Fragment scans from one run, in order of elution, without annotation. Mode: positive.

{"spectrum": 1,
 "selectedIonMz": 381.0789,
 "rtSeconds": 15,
 "msms": [[109.0331, 477], [124.0424, 318], [130.0488, 305], [169.0375, 230], [171.0954, 416], [381.0783, 10000]]}

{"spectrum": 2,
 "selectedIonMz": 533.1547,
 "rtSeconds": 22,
 "msms": [[182.0326, 1299], [191.0379, 2856], [200.0440, 2355], [261.0276, 536], [263.0598, 2009], [272.0641, 4519], [279.0384, 720], [281.0730, 2161], [321.0513, 1490], [344.0852, 1255], [353.0902, 3936], [362.0962, 10000], [363.0986, 700], [381.0700, 616]]}

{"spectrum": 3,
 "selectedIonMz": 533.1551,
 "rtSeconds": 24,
 "msms": [[182.0331, 1630], [191.0375, 3359], [200.0433, 1809], [261.0267, 1161], [263.0593, 2771], [272.0640, 3914], [279.0411, 550], [281.0690, 2434], [321.0493, 1338], [344.0849, 1793], [353.0910, 3479], [362.0965, 10000], [363.0669, 616], [363.0967, 763]]}

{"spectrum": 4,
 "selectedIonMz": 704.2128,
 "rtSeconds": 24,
 "msms": [[145.0495, 456], [163.0602, 1359], [325.1131, 607], [353.0913, 696], [362.0965, 3489], [365.1051, 10000], [366.1083, 638]]}

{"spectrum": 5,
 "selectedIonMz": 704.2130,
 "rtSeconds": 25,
 "msms": [[145.0486, 559], [163.0595, 1627], [325.1123, 467], [353.0913, 548], [362.0961, 3743], [365.1052, 10000], [366.1087, 587]]}

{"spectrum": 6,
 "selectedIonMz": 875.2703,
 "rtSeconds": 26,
 "msms": [[362.0963, 10000], [363.0982, 1124], [533.1570, 1127], [533.6575, 558]]}

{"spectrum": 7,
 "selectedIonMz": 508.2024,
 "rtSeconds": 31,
 "msms": [[120.0810, 10000], [121.0830, 997], [166.0851, 5376], [167.0892, 953], [365.1057, 628]]}

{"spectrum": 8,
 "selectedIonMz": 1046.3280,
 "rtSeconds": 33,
 "msms": [[325.1126, 496], [362.0957, 10000], [363.0985, 657], [365.1072, 1222], [533.1533, 4656], [533.6563, 1454], [534.1548, 602]]}

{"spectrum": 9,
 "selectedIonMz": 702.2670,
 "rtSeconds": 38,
 "msms": [[145.0491, 1164], [163.0605, 4570], [191.0365, 616], [272.0674, 609], [325.1106, 1665], [326.1250, 441], [353.0918, 1111], [362.0959, 10000], [363.0974, 1506], [365.1053, 2109]]}

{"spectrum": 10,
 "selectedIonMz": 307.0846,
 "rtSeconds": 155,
 "msms": [[95.0587, 1631], [108.0456, 2583], [120.0440, 4683], [123.0792, 3708], [124.0869, 7959], [136.0390, 3247], [148.0517, 1205], [184.0045, 6704], [186.0333, 6001], [204.0432, 10000], [206.0369, 1356], [213.1118, 3738], [241.1077, 8477], [307.0880, 7769]]}

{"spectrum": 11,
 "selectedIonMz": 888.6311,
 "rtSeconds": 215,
 "msms": [[102.0551, 721], [120.0794, 2148], [183.1482, 2532], [189.1210, 2156], [191.1165, 1439], [211.1447, 2463], [212.1479, 773], [219.1132, 1691], [286.1759, 10000], [287.1753, 2546], [320.1629, 678], [348.1464, 906], [677.3408, 776], [851.4005, 898]]}

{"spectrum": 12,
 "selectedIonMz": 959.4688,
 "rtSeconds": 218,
 "msms": [[183.1490, 2393], [189.1257, 585], [211.1443, 1494], [286.1753, 10000], [287.1810, 1531], [385.2471, 651], [858.4000, 656], [858.9016, 427]]}

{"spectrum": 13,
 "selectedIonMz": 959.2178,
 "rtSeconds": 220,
 "msms": [[183.1476, 2932], [184.1525, 1096], [187.1430, 894], [189.1248, 2125], [211.1426, 4263], [286.1762, 10000], [287.1744, 2898], [337.1114, 814], [429.6587, 740], [622.0229, 989], [751.0199, 787], [752.7543, 800], [830.3757, 887], [859.3999, 834]]}

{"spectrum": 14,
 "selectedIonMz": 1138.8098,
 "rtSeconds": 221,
 "msms": [[183.1484, 1738], [211.1418, 2776], [233.1600, 1049], [284.1622, 1081], [286.1746, 10000], [287.1759, 1727], [288.1844, 1043], [840.3049, 608], [938.9489, 592], [984.2024, 674], [1067.3380, 657], [1067.7550, 950], [1091.2875, 744], [1138.8156, 1656]]}

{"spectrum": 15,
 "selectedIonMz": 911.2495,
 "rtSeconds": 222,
 "msms": [[120.0806, 928], [183.1479, 2627], [189.1243, 709], [211.1440, 2354], [212.1455, 467], [233.1638, 1904], [234.1681, 435], [262.1591, 513], [286.1754, 10000], [287.1783, 822], [385.2401, 956]]}

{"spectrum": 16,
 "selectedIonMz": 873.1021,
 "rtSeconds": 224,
 "msms": [[129.1010, 656], [157.1340, 4609], [183.1477, 3696], [184.1543, 814], [185.1268, 981], [187.1482, 551], [189.1214, 786], [211.1418, 1829], [227.0641, 565], [244.0916, 1311], [286.1745, 10000], [287.1800, 1600], [428.2119, 803], [714.3974, 608]]}

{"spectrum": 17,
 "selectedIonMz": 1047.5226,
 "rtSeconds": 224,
 "msms": [[157.1320, 1168], [183.1481, 1305], [184.1539, 1139], [211.1459, 2336], [286.1770, 10000], [728.0206, 721], [742.4926, 938], [858.5590, 750], [877.9472, 1212], [940.4673, 735], [990.0894, 908], [990.4873, 1082], [1031.8304, 786], [1047.5203, 771]]}

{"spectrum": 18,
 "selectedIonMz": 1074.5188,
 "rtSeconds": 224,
 "msms": [[183.1529, 1055], [184.1537, 470], [189.1219, 595], [211.1426, 2301], [286.1753, 10000], [287.1760, 1152], [288.1807, 512], [385.2419, 1921], [401.2404, 515], [774.9846, 484], [775.3255, 494], [896.3975, 720], [939.7757, 665], [979.4813, 508]]}

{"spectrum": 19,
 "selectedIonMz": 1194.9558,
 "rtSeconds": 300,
 "msms": [[183.1484, 2186], [211.1429, 4031], [217.1315, 1589], [226.1185, 10000], [268.1668, 1937], [323.1723, 2113], [367.2415, 1566], [408.2607, 2047], [410.2435, 2827], [436.2506, 1970], [453.2488, 2505], [470.2394, 1549], [511.2794, 1500], [566.3279, 1672]]}

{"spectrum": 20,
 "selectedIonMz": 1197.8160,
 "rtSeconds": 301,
 "msms": [[115.0862, 1749], [136.0748, 2366], [183.1488, 2435], [211.1416, 5322], [217.1345, 1688], [226.1183, 10000], [245.1270, 2153], [318.1450, 2668], [410.2422, 3333], [436.2548, 2756], [453.2427, 1992], [473.2352, 1836], [578.2994, 1636], [683.3796, 1936]]}

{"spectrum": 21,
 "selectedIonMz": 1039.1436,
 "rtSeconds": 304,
 "msms": [[84.0438, 1786], [183.1505, 3250], [198.1237, 2817], [211.1431, 5742], [226.1184, 10000], [226.1534, 1869], [245.1266, 2120], [268.1643, 1724], [323.1713, 2625], [340.1626, 2446], [410.2375, 1796], [436.2520, 2625], [453.2471, 2052], [473.2398, 2418]]}

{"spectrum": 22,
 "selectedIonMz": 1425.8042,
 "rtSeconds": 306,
 "msms": [[183.1466, 1373], [198.1242, 1820], [211.1408, 1426], [226.1181, 10000], [327.1686, 1610], [339.2081, 1626], [436.2581, 7812], [511.2798, 1426], [598.3036, 2299], [624.3677, 2529], [640.3777, 1467], [1060.6389, 1447], [1407.9054, 2330], [1408.1952, 1473]]}

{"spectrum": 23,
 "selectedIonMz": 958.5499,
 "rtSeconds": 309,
 "msms": [[115.0849, 4036], [169.0984, 2158], [169.1310, 3037], [183.1492, 4231], [198.1241, 3101], [211.1446, 8599], [226.1152, 10000], [227.1185, 2184], [323.1751, 2676], [436.2529, 2405], [437.2184, 2859], [454.2522, 2184], [500.2785, 2350], [663.4129, 2423]]}

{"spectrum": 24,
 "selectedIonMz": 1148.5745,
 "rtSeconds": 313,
 "msms": [[183.1483, 3442], [197.1256, 3765], [203.1193, 6406], [211.1440, 7827], [226.1204, 10000], [226.1522, 3899], [231.1138, 4272], [323.1688, 4441], [354.1814, 3323], [436.2582, 5322], [437.2589, 3357], [511.2859, 3779], [598.2971, 4475], [624.3641, 3491]]}

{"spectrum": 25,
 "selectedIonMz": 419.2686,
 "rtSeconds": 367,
 "msms": [[110.9763, 422], [211.0974, 1376], [229.1103, 1525], [247.1202, 5913], [248.1270, 1003], [265.1320, 10000], [266.1346, 2378], [283.1413, 497], [378.0838, 419]]}

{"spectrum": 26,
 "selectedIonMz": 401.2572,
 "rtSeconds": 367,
 "msms": [[151.0439, 574], [167.0207, 612], [182.0126, 638], [211.1014, 2776], [227.1051, 606], [229.1100, 2786], [241.1186, 785], [247.1221, 4724], [265.1317, 10000], [266.1283, 655], [283.1433, 2191], [288.8748, 665], [302.9423, 612], [320.9057, 622]]}

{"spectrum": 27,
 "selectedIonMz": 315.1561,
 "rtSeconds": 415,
 "msms": [[143.0001, 822], [149.9351, 485], [158.9498, 603], [187.0586, 479], [211.0708, 497], [239.1342, 3359], [240.1470, 515], [246.0556, 520], [257.1423, 2666], [260.8282, 508], [275.1514, 10000], [293.1313, 485], [293.1640, 3809], [311.2295, 485]]}

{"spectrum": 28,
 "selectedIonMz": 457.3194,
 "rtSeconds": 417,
 "msms": [[239.1296, 1499], [257.1421, 1766], [275.1519, 10000], [276.1543, 1140], [277.1537, 638], [277.1842, 618], [293.1638, 5283], [294.1640, 464], [311.1732, 654]]}

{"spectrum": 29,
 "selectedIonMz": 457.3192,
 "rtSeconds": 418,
 "msms": [[169.9745, 525], [198.9768, 447], [239.1321, 3516], [257.1437, 3059], [275.1518, 10000], [276.1600, 1584], [277.1843, 829], [293.1634, 5894], [294.1602, 727], [294.1875, 745], [311.1703, 429], [339.2887, 404], [353.2014, 415], [457.3128, 631]]}

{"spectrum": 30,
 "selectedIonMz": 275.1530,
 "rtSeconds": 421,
 "msms": [[146.0091, 342], [155.0647, 460], [181.0566, 397], [203.0541, 368], [215.1363, 375], [216.1025, 375], [221.9809, 405], [222.9402, 320], [233.1089, 320], [239.1306, 1902], [248.9534, 331], [257.1391, 2898], [273.1805, 346], [275.1524, 10000]]}

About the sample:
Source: Homo sapiens
Mass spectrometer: maXis
Extract: methanol-water (4:1)
Clinical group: healthy
Method: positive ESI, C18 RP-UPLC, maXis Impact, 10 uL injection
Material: breast milk
Tags: breast milk, GNPS, SEED CMI
